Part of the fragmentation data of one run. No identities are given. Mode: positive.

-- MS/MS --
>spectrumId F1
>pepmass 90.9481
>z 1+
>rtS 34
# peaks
54.043 -- 2
55.935 -- 19
57.935 -- 8
59.931 -- 3
72.937 -- 100
90.948 -- 84

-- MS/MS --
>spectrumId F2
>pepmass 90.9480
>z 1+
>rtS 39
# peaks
55.935 -- 21
65.039 -- 3
72.937 -- 91
90.948 -- 100

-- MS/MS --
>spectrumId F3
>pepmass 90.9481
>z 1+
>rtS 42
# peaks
55.935 -- 21
57.935 -- 3
65.039 -- 6
72.937 -- 100
90.948 -- 93

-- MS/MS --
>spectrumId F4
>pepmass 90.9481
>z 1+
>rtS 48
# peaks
55.935 -- 20
57.935 -- 4
72.937 -- 100
90.948 -- 99

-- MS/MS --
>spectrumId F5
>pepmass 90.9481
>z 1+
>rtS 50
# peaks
55.935 -- 19
60.949 -- 3
72.937 -- 88
90.948 -- 100

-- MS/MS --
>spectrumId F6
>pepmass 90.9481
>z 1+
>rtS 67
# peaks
55.935 -- 18
72.937 -- 100
90.948 -- 93

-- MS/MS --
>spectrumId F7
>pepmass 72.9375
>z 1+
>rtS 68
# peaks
53.939 -- 11
54.947 -- 5
55.054 -- 13
55.935 -- 55
58.160 -- 4
62.575 -- 3
64.261 -- 4
70.942 -- 15
72.937 -- 100

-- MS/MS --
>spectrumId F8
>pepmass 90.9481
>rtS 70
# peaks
55.935 -- 17
72.937 -- 100
90.948 -- 88

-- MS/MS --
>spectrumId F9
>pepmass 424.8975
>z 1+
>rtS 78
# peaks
90.977 -- 100
220.935 -- 58
288.922 -- 34

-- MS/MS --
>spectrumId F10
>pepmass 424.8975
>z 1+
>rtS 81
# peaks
90.977 -- 100
220.935 -- 65
288.922 -- 38

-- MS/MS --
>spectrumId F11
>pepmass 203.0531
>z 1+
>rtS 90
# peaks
57.070 -- 53
84.081 -- 51
104.100 -- 42
149.024 -- 100

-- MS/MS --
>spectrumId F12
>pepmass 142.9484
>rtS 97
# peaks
69.034 -- 100
97.029 -- 70
97.084 -- 41
124.938 -- 90
125.024 -- 77

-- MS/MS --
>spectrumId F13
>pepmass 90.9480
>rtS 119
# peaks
55.935 -- 18
72.937 -- 100
78.928 -- 4
82.954 -- 5
90.948 -- 69

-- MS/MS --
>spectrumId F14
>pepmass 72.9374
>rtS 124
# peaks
53.039 -- 5
54.042 -- 5
55.054 -- 100
56.050 -- 39
56.058 -- 84
57.053 -- 21
57.057 -- 75
58.061 -- 37
72.937 -- 3

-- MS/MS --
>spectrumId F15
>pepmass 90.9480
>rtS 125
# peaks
55.935 -- 17
72.937 -- 100
87.103 -- 5
90.948 -- 68

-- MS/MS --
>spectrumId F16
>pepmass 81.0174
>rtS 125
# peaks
63.007 -- 15
64.014 -- 6
64.986 -- 5
65.994 -- 100
81.017 -- 51

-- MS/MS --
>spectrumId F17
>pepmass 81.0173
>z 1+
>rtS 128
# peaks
63.007 -- 15
64.014 -- 6
64.986 -- 4
65.994 -- 100
81.017 -- 50

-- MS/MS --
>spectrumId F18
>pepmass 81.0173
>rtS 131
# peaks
63.007 -- 14
64.014 -- 5
64.986 -- 4
65.994 -- 100
81.017 -- 51

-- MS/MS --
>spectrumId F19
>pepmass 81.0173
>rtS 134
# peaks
63.007 -- 14
64.014 -- 6
64.986 -- 4
65.994 -- 100
81.017 -- 52

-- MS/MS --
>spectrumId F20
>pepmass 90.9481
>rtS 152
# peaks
55.935 -- 16
57.938 -- 5
72.937 -- 100
80.869 -- 5
90.948 -- 69

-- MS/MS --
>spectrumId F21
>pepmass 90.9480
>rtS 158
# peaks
55.935 -- 23
72.937 -- 100
84.076 -- 6
90.948 -- 84

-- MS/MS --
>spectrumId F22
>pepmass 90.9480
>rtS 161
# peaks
55.935 -- 20
72.937 -- 100
77.971 -- 5
90.948 -- 96

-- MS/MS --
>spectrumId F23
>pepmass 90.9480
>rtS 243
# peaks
55.935 -- 24
60.048 -- 7
72.937 -- 100
90.948 -- 92

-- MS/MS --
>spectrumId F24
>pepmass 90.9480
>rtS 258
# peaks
55.935 -- 13
57.935 -- 9
72.937 -- 100
90.948 -- 75

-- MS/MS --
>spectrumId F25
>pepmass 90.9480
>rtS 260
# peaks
55.935 -- 16
57.210 -- 6
59.815 -- 6
64.216 -- 5
71.299 -- 6
72.937 -- 100
84.286 -- 6
90.948 -- 82

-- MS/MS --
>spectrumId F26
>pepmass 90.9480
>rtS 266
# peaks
53.535 -- 6
55.935 -- 13
63.100 -- 6
72.937 -- 100
77.333 -- 5
90.948 -- 92

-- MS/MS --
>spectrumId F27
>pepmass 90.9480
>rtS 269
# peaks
53.264 -- 5
53.498 -- 6
54.199 -- 6
55.935 -- 17
62.291 -- 6
72.937 -- 100
79.533 -- 7
90.948 -- 88

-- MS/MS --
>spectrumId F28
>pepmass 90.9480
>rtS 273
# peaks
50.980 -- 6
55.935 -- 14
72.937 -- 100
75.946 -- 6
90.948 -- 65

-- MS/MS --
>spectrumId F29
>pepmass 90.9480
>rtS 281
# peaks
55.935 -- 11
57.935 -- 10
72.937 -- 100
90.948 -- 74

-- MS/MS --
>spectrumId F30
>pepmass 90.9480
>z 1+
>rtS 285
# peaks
55.935 -- 12
57.935 -- 7
72.937 -- 100
87.927 -- 5
90.948 -- 78

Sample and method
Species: Mus musculus
Acquired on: Orbitrap ID-X
Study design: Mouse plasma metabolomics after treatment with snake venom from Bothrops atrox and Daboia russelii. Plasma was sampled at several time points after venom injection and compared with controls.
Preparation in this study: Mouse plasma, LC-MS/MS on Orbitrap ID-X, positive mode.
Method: positive mode, Orbitrap ID-X
Material: plasma
Treatment: Bothrops atrox venom
Time: 24 h
Data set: Snake Metabolomics bothrops Daboia
